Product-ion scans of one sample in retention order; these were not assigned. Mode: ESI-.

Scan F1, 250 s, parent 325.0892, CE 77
STRONG [over 20%]: m/z 61.9883

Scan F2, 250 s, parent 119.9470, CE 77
STRONG [over 20%]: m/z 61.9884
MEDIUM [5 to 20%]: m/z 79.9574, 119.9471
WEAK [up to 5%]: m/z 45.9935

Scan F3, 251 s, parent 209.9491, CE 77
STRONG [over 20%]: m/z 61.9884, 209.9491

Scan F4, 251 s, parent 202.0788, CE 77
STRONG [over 20%]: m/z 59.0139
MEDIUM [5 to 20%]: m/z 61.9884, 120.9453
WEAK [up to 5%]: m/z 45.9875, 61.0181, 80.0738, 97.1063, 129.0551, 142.0578, 148.0628, 159.0331, 174.9926, 184.0143, 191.1091

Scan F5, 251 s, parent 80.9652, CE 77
STRONG [over 20%]: m/z 80.9652
WEAK [up to 5%]: m/z 63.9625

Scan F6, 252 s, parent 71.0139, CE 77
STRONG [over 20%]: m/z 71.0139
MEDIUM [5 to 20%]: m/z 41.0033, 43.0189
WEAK [up to 5%]: m/z 43.1754, 53.0033

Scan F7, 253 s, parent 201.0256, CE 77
STRONG [over 20%]: m/z 59.0139
MEDIUM [5 to 20%]: m/z 61.9884, 157.0357, 201.0255

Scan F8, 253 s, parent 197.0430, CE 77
STRONG [over 20%]: m/z 61.9884
MEDIUM [5 to 20%]: m/z 134.8653, 178.9837
WEAK [up to 5%]: m/z 45.9935, 76.9701, 126.0563

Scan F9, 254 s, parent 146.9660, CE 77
STRONG [over 20%]: m/z 61.9884
WEAK [up to 5%]: m/z 45.9935

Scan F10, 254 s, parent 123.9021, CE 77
STRONG [over 20%]: m/z 123.9022
WEAK [up to 5%]: m/z 41.9986, 61.9884, 79.9573, 88.0181, 94.0297, 108.9661

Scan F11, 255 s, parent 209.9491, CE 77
STRONG [over 20%]: m/z 61.9884, 209.9491
WEAK [up to 5%]: m/z 78.9590, 152.9960

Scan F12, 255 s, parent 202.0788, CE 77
STRONG [over 20%]: m/z 59.0139, 61.9883
WEAK [up to 5%]: m/z 54.8917, 60.0173, 64.0161, 150.1109, 159.0335, 174.9928

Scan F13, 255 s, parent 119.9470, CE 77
STRONG [over 20%]: m/z 61.9883
MEDIUM [5 to 20%]: m/z 119.9471
WEAK [up to 5%]: m/z 45.9935, 79.9574

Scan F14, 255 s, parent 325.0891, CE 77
STRONG [over 20%]: m/z 61.9883
WEAK [up to 5%]: m/z 135.0312, 267.0730

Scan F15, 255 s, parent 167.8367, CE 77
STRONG [over 20%]: m/z 132.8680, 167.8362
WEAK [up to 5%]: m/z 43.9965, 91.0990

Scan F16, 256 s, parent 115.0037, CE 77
STRONG [over 20%]: m/z 71.0139, 115.0038
MEDIUM [5 to 20%]: m/z 41.0033, 43.0189, 44.9982
WEAK [up to 5%]: m/z 87.0088

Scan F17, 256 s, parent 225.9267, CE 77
STRONG [over 20%]: m/z 61.9884
MEDIUM [5 to 20%]: m/z 225.9265
WEAK [up to 5%]: m/z 59.0139, 91.0402, 125.8999

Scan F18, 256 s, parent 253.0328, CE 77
STRONG [over 20%]: m/z 57.9757, 61.9884, 147.0311, 190.0372
MEDIUM [5 to 20%]: m/z 77.9763, 94.0681, 107.9254, 125.0670

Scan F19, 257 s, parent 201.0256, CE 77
STRONG [over 20%]: m/z 59.0139
MEDIUM [5 to 20%]: m/z 61.9884, 157.0358, 201.0255
WEAK [up to 5%]: m/z 159.0146

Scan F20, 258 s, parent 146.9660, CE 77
STRONG [over 20%]: m/z 61.9884
WEAK [up to 5%]: m/z 45.9935

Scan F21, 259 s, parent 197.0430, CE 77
STRONG [over 20%]: m/z 61.9883
MEDIUM [5 to 20%]: m/z 76.9702, 134.8655, 178.9838
WEAK [up to 5%]: m/z 45.9935, 126.0563, 154.9475

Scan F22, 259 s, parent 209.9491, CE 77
STRONG [over 20%]: m/z 61.9884, 209.9491

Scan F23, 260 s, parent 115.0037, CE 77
STRONG [over 20%]: m/z 71.0139, 115.0038
MEDIUM [5 to 20%]: m/z 41.0033, 43.0189, 44.9982
WEAK [up to 5%]: m/z 87.0088

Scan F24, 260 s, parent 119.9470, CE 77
STRONG [over 20%]: m/z 61.9884
MEDIUM [5 to 20%]: m/z 119.9471
WEAK [up to 5%]: m/z 45.9935, 79.9574

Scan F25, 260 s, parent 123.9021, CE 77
STRONG [over 20%]: m/z 123.9022
MEDIUM [5 to 20%]: m/z 41.9986
WEAK [up to 5%]: m/z 42.9705, 61.9883, 96.0212

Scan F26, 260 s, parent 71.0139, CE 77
STRONG [over 20%]: m/z 71.0139
MEDIUM [5 to 20%]: m/z 41.0033
WEAK [up to 5%]: m/z 43.0190, 43.8241, 50.6612, 59.5333

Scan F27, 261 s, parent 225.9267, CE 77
STRONG [over 20%]: m/z 61.9883
MEDIUM [5 to 20%]: m/z 225.9269
WEAK [up to 5%]: m/z 125.9003

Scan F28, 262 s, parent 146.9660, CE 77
STRONG [over 20%]: m/z 61.9884
WEAK [up to 5%]: m/z 45.9935

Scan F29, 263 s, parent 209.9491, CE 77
STRONG [over 20%]: m/z 61.9884, 209.9491

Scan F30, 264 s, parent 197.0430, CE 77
STRONG [over 20%]: m/z 61.9884
MEDIUM [5 to 20%]: m/z 126.0564, 134.8656
WEAK [up to 5%]: m/z 55.0136, 71.0063, 85.0411, 178.9839, 179.0819

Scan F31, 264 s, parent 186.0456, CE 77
STRONG [over 20%]: m/z 42.9997, 115.0209
MEDIUM [5 to 20%]: m/z 71.0139

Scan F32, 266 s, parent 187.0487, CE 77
STRONG [over 20%]: m/z 42.9997, 115.0209
MEDIUM [5 to 20%]: m/z 71.0139

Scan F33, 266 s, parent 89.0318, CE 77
STRONG [over 20%]: m/z 43.0190
MEDIUM [5 to 20%]: m/z 41.0034, 71.0140
WEAK [up to 5%]: m/z 87.0087

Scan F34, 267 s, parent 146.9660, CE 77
STRONG [over 20%]: m/z 61.9884
WEAK [up to 5%]: m/z 45.9935, 89.0246

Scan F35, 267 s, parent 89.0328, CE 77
STRONG [over 20%]: m/z 43.0190
MEDIUM [5 to 20%]: m/z 41.0033
WEAK [up to 5%]: m/z 71.0139, 87.0088

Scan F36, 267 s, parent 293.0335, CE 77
STRONG [over 20%]: m/z 61.9885, 89.0245, 203.0224, 220.1470, 221.1548, 236.1056
MEDIUM [5 to 20%]: m/z 126.9056, 131.0025, 201.0076, 221.0131, 232.9553, 293.0340
WEAK [up to 5%]: m/z 72.9933, 148.9919

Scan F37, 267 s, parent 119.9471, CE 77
STRONG [over 20%]: m/z 61.9884
MEDIUM [5 to 20%]: m/z 79.9573, 119.9472
WEAK [up to 5%]: m/z 45.9935

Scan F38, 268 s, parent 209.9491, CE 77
STRONG [over 20%]: m/z 61.9884, 209.9492
WEAK [up to 5%]: m/z 78.9591, 152.9961

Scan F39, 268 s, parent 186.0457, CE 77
STRONG [over 20%]: m/z 42.9997, 115.0209
MEDIUM [5 to 20%]: m/z 71.0139

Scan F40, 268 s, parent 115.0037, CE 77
STRONG [over 20%]: m/z 71.0139, 115.0039
MEDIUM [5 to 20%]: m/z 41.0033, 42.9997, 43.0190, 44.9982
WEAK [up to 5%]: m/z 87.0088

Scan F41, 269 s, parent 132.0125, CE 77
STRONG [over 20%]: m/z 87.0362, 132.0125
MEDIUM [5 to 20%]: m/z 41.0308, 42.0033, 42.9997, 44.9982, 59.0414, 100.8582, 110.9243, 114.0247, 115.0210
WEAK [up to 5%]: m/z 92.9623

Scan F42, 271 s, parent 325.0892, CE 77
STRONG [over 20%]: m/z 61.9884
WEAK [up to 5%]: m/z 89.0246

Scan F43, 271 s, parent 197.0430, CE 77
STRONG [over 20%]: m/z 61.9884
MEDIUM [5 to 20%]: m/z 134.8655, 178.9843
WEAK [up to 5%]: m/z 45.9935, 76.9701, 88.9845, 126.0563, 153.0926

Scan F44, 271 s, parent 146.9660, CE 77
STRONG [over 20%]: m/z 61.9884
WEAK [up to 5%]: m/z 45.9935

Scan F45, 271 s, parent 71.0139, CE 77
STRONG [over 20%]: m/z 71.0139
MEDIUM [5 to 20%]: m/z 41.0033, 43.0190
WEAK [up to 5%]: m/z 43.5448, 46.2662, 47.9377, 50.6629, 52.4995, 54.7486, 56.6245, 61.0973

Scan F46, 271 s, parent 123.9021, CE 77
STRONG [over 20%]: m/z 123.9023
MEDIUM [5 to 20%]: m/z 61.9884
WEAK [up to 5%]: m/z 41.9841, 41.9986, 43.0622, 73.9807, 79.9575, 88.0866, 94.0300

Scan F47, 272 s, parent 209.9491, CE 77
STRONG [over 20%]: m/z 61.9884, 209.9492
MEDIUM [5 to 20%]: m/z 152.9959
WEAK [up to 5%]: m/z 78.9591

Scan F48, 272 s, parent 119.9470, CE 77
STRONG [over 20%]: m/z 61.9884, 79.9574
MEDIUM [5 to 20%]: m/z 119.9470
WEAK [up to 5%]: m/z 45.9935

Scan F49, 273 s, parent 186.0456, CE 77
STRONG [over 20%]: m/z 42.9997, 115.0209
MEDIUM [5 to 20%]: m/z 71.0139

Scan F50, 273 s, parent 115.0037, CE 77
STRONG [over 20%]: m/z 71.0139, 115.0038
MEDIUM [5 to 20%]: m/z 41.0033, 43.0190, 44.9982
WEAK [up to 5%]: m/z 42.9997, 87.0087

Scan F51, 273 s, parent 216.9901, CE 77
STRONG [over 20%]: m/z 59.0139, 61.9884, 174.9926
MEDIUM [5 to 20%]: m/z 117.9582
WEAK [up to 5%]: m/z 89.0246, 90.9715, 132.0125, 132.9822, 135.9564

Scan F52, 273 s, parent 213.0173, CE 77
STRONG [over 20%]: m/z 132.0126
MEDIUM [5 to 20%]: m/z 61.9884, 132.9816
WEAK [up to 5%]: m/z 59.0140, 114.9365, 114.9837, 149.9059

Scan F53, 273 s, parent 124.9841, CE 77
STRONG [over 20%]: m/z 61.9884
WEAK [up to 5%]: m/z 45.9935, 81.9531

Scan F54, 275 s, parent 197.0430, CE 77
STRONG [over 20%]: m/z 61.9884
MEDIUM [5 to 20%]: m/z 178.9843
WEAK [up to 5%]: m/z 45.9936, 126.0564, 134.0474, 134.8657, 154.9479

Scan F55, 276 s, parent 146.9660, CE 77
STRONG [over 20%]: m/z 61.9884
WEAK [up to 5%]: m/z 45.9935

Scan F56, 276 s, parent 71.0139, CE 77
STRONG [over 20%]: m/z 41.0033, 71.0139
MEDIUM [5 to 20%]: m/z 43.0189
WEAK [up to 5%]: m/z 44.6989, 50.2096

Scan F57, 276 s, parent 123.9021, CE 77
STRONG [over 20%]: m/z 123.9022
MEDIUM [5 to 20%]: m/z 61.9883
WEAK [up to 5%]: m/z 41.9986, 49.0491, 79.9575, 94.0297

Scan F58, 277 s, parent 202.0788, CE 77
STRONG [over 20%]: m/z 59.0139
MEDIUM [5 to 20%]: m/z 61.9884
WEAK [up to 5%]: m/z 60.0172, 61.0182, 65.0024, 113.0248, 114.0248, 114.9363, 127.1297, 159.0339, 165.1550

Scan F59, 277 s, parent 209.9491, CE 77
STRONG [over 20%]: m/z 61.9884, 209.9492
MEDIUM [5 to 20%]: m/z 152.9960
WEAK [up to 5%]: m/z 78.9591

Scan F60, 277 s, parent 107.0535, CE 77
STRONG [over 20%]: m/z 76.0396, 107.0536
WEAK [up to 5%]: m/z 58.0290

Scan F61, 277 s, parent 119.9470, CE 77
STRONG [over 20%]: m/z 61.9884
MEDIUM [5 to 20%]: m/z 79.9573, 119.9471
WEAK [up to 5%]: m/z 45.9936

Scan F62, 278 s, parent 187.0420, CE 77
STRONG [over 20%]: m/z 115.0209, 187.0419
MEDIUM [5 to 20%]: m/z 42.9997
WEAK [up to 5%]: m/z 59.0138, 61.9884, 71.0139, 89.0244, 137.9404, 142.9666, 158.9850, 184.9769

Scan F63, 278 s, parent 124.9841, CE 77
STRONG [over 20%]: m/z 61.9883
WEAK [up to 5%]: m/z 45.9935

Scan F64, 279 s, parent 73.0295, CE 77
STRONG [over 20%]: m/z 73.0296
WEAK [up to 5%]: m/z 44.9983

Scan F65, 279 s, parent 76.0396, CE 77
STRONG [over 20%]: m/z 76.0396
MEDIUM [5 to 20%]: m/z 58.0290
WEAK [up to 5%]: m/z 40.8756, 42.1539, 45.2414, 48.2783, 48.4757, 55.2054

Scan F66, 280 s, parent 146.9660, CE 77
STRONG [over 20%]: m/z 61.9884
WEAK [up to 5%]: m/z 45.9935

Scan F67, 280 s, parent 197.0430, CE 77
STRONG [over 20%]: m/z 61.9884
MEDIUM [5 to 20%]: m/z 178.9838
WEAK [up to 5%]: m/z 45.9936, 76.9703, 126.0563, 134.8660, 154.9477

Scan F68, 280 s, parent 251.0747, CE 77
STRONG [over 20%]: m/z 61.9884
WEAK [up to 5%]: m/z 65.9647, 80.0612, 94.9253, 168.9139

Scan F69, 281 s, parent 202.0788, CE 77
STRONG [over 20%]: m/z 59.0138
MEDIUM [5 to 20%]: m/z 61.9884
WEAK [up to 5%]: m/z 79.9226, 109.0909, 114.9364, 159.0335, 161.0123, 174.9923, 188.9942

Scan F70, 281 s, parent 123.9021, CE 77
STRONG [over 20%]: m/z 123.9022
MEDIUM [5 to 20%]: m/z 61.9884
WEAK [up to 5%]: m/z 40.0325, 41.9985

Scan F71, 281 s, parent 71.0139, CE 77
STRONG [over 20%]: m/z 41.0033, 71.0139
MEDIUM [5 to 20%]: m/z 43.0190
WEAK [up to 5%]: m/z 42.6772, 48.7313, 49.2819, 52.4861, 58.2477

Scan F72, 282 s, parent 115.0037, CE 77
STRONG [over 20%]: m/z 71.0139, 115.0038
MEDIUM [5 to 20%]: m/z 41.0033, 43.0189, 44.9982
WEAK [up to 5%]: m/z 87.0088

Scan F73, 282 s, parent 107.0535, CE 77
STRONG [over 20%]: m/z 76.0396, 107.0535
WEAK [up to 5%]: m/z 58.0290

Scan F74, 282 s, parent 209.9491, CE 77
STRONG [over 20%]: m/z 61.9883, 209.9491
WEAK [up to 5%]: m/z 78.9591, 152.9955

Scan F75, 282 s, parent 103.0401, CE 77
STRONG [over 20%]: m/z 73.0295, 103.0401
MEDIUM [5 to 20%]: m/z 58.0380, 59.0139
WEAK [up to 5%]: m/z 55.0189

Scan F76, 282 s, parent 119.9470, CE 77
STRONG [over 20%]: m/z 61.9884
MEDIUM [5 to 20%]: m/z 79.9574
WEAK [up to 5%]: m/z 45.9936, 119.9472

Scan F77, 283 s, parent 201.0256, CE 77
STRONG [over 20%]: m/z 59.0139
MEDIUM [5 to 20%]: m/z 157.0356, 201.0255
WEAK [up to 5%]: m/z 159.0150

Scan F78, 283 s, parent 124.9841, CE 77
STRONG [over 20%]: m/z 61.9884
WEAK [up to 5%]: m/z 45.9936

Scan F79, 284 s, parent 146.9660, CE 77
STRONG [over 20%]: m/z 61.9884
WEAK [up to 5%]: m/z 45.9935

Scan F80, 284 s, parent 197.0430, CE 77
STRONG [over 20%]: m/z 61.9883
MEDIUM [5 to 20%]: m/z 178.9839
WEAK [up to 5%]: m/z 45.9935, 76.9701, 126.0559, 134.8656, 154.9477

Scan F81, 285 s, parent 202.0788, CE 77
STRONG [over 20%]: m/z 59.0139
MEDIUM [5 to 20%]: m/z 61.9884
WEAK [up to 5%]: m/z 61.0182, 137.9410, 159.0337, 161.0814, 174.9929

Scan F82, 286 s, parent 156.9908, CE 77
STRONG [over 20%]: m/z 59.0139, 112.9226
WEAK [up to 5%]: m/z 67.8932, 87.9606

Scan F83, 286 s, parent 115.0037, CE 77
STRONG [over 20%]: m/z 71.0139, 115.0038
MEDIUM [5 to 20%]: m/z 41.0033, 43.0190, 44.9982
WEAK [up to 5%]: m/z 87.0088

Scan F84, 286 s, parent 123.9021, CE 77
STRONG [over 20%]: m/z 123.9022
MEDIUM [5 to 20%]: m/z 61.9884
WEAK [up to 5%]: m/z 41.9985, 82.9286, 94.0298, 94.9353

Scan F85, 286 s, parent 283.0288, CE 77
STRONG [over 20%]: m/z 59.0138, 61.9884, 201.0255
MEDIUM [5 to 20%]: m/z 57.9757, 157.0358, 249.0496
WEAK [up to 5%]: m/z 178.8244, 224.7653

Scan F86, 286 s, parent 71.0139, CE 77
STRONG [over 20%]: m/z 71.0139
MEDIUM [5 to 20%]: m/z 41.0033
WEAK [up to 5%]: m/z 41.6313, 42.1559, 43.0190, 43.2607, 46.9199, 61.1420, 62.8081, 67.3363

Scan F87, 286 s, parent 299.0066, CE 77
STRONG [over 20%]: m/z 59.0139, 174.9924, 217.0032
MEDIUM [5 to 20%]: m/z 61.9885, 160.0073, 201.0256
WEAK [up to 5%]: m/z 72.9650

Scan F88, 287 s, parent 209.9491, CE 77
STRONG [over 20%]: m/z 61.9884, 209.9491
WEAK [up to 5%]: m/z 152.9960

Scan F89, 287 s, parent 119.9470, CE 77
STRONG [over 20%]: m/z 61.9884
MEDIUM [5 to 20%]: m/z 79.9576, 119.9471
WEAK [up to 5%]: m/z 45.9935

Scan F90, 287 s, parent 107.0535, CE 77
STRONG [over 20%]: m/z 76.0396, 107.0535
WEAK [up to 5%]: m/z 48.8782, 55.1159, 56.6086, 59.1567, 63.8607, 70.3853, 77.4565, 78.6426, 85.7306, 90.4618

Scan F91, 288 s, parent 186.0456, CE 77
STRONG [over 20%]: m/z 42.9997, 59.0139, 61.9883, 115.0209, 137.9406, 159.0149
MEDIUM [5 to 20%]: m/z 44.9982, 45.9001, 82.9676, 119.9321, 122.8440, 151.0316

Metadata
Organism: Mus musculus
Acquired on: Thermo orbitrap exploris 240
Treatment: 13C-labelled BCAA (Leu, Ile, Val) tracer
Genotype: control (empty vector)
Time: 2 h
Material: differentiated brown adipocytes
Sample: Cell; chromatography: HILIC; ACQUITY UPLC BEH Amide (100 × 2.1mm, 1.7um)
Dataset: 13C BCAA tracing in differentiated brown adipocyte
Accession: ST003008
